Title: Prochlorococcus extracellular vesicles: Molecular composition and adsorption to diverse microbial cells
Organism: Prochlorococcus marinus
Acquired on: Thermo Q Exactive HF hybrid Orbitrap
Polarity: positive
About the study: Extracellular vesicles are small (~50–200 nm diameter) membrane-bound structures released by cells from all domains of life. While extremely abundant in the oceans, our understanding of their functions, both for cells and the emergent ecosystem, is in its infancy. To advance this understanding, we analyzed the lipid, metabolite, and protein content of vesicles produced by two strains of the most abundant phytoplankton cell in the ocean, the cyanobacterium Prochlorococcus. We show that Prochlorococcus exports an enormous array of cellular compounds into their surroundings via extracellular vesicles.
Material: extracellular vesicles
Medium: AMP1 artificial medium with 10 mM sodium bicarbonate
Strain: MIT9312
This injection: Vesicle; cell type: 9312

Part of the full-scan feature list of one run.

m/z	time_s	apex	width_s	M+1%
201.039	1493	6.9e4	11	-
442.790	1493	6.6e4	9	-
404.849	1493	6.3e4	11	-
302.887	1493	5.8e4	13	-
184.037	1493	5.5e4	13	-
150.051	1493	5.4e4	12	-
98.080	1493	5.1e4	14	-
198.185	1493	4.9e4	14	-
518.799	1493	4.8e4	9	-
398.828	1493	4.7e4	8	-
195.974	1493	4.5e4	11	-
124.038	1493	3.9e4	11	-
177.077	1493	3.9e4	7	-
146.093	1493	3.9e4	10	-
201.973	1494	4.5e5	17	-
165.071	1494	3.4e5	26	-
303.921	1494	3.1e5	13	16
204.007	1494	3.0e5	14	13
179.054	1494	2.5e5	18	-
127.087	1494	2.4e5	32	-
240.924	1494	2.0e5	17	-
382.866	1494	1.9e5	10	-
245.034	1494	1.7e5	14	-
398.841	1494	1.4e5	19	-
231.116	1494	1.4e5	25	22
325.903	1494	1.3e5	14	-
244.997	1494	1.2e5	16	-
260.997	1494	1.2e5	11	-
313.000	1494	1.1e5	14	-
194.059	1494	1.1e5	18	-
161.980	1494	9.5e4	14	-
364.862	1494	8.0e4	14	-
348.977	1494	7.2e4	11	-
203.970	1494	6.9e4	14	-
262.044	1494	6.9e4	9	-
200.042	1494	6.0e4	13	-
383.894	1494	5.5e4	6	-
281.946	1494	5.5e4	11	-
194.104	1494	4.6e4	11	-
128.071	1494	4.5e4	13	-
114.075	1494	4.0e4	5	-
259.957	1494	3.9e4	5	-
183.088	1494	3.9e4	11	-
218.984	1495	4.6e5	13	-
119.090	1495	2.8e5	26	-
142.061	1495	2.6e5	25	-
111.067	1495	2.4e5	24	-
118.065	1495	2.2e5	25	-
153.077	1495	2.1e5	24	-
144.982	1495	1.6e5	22	-
167.013	1495	1.4e5	19	-
115.051	1495	1.1e5	22	-
281.938	1495	9.3e4	11	-
154.990	1495	8.9e4	16	-
458.847	1495	6.8e4	7	-
140.067	1495	6.2e4	13	-
149.023	1495	5.7e4	14	-
191.093	1495	5.6e4	15	-
395.892	1495	4.8e4	6	-
189.062	1495	4.3e4	13	-
88.076	1496	4.7e5	31	-
104.071	1496	3.4e5	25	-
128.082	1496	2.2e5	26	-
112.051	1496	2.1e5	27	-
100.076	1496	1.8e5	26	-
127.062	1496	1.8e5	22	-
108.056	1496	1.7e5	26	-
360.884	1496	1.1e5	7	-
180.062	1496	7.1e4	14	-
276.196	1496	6.7e4	16	-
182.031	1496	5.9e4	12	-
169.046	1496	5.4e4	14	-
276.975	1496	5.4e4	10	-
426.817	1496	5.4e4	7	-
190.108	1496	5.3e4	16	-
100.025	1496	4.0e4	11	-
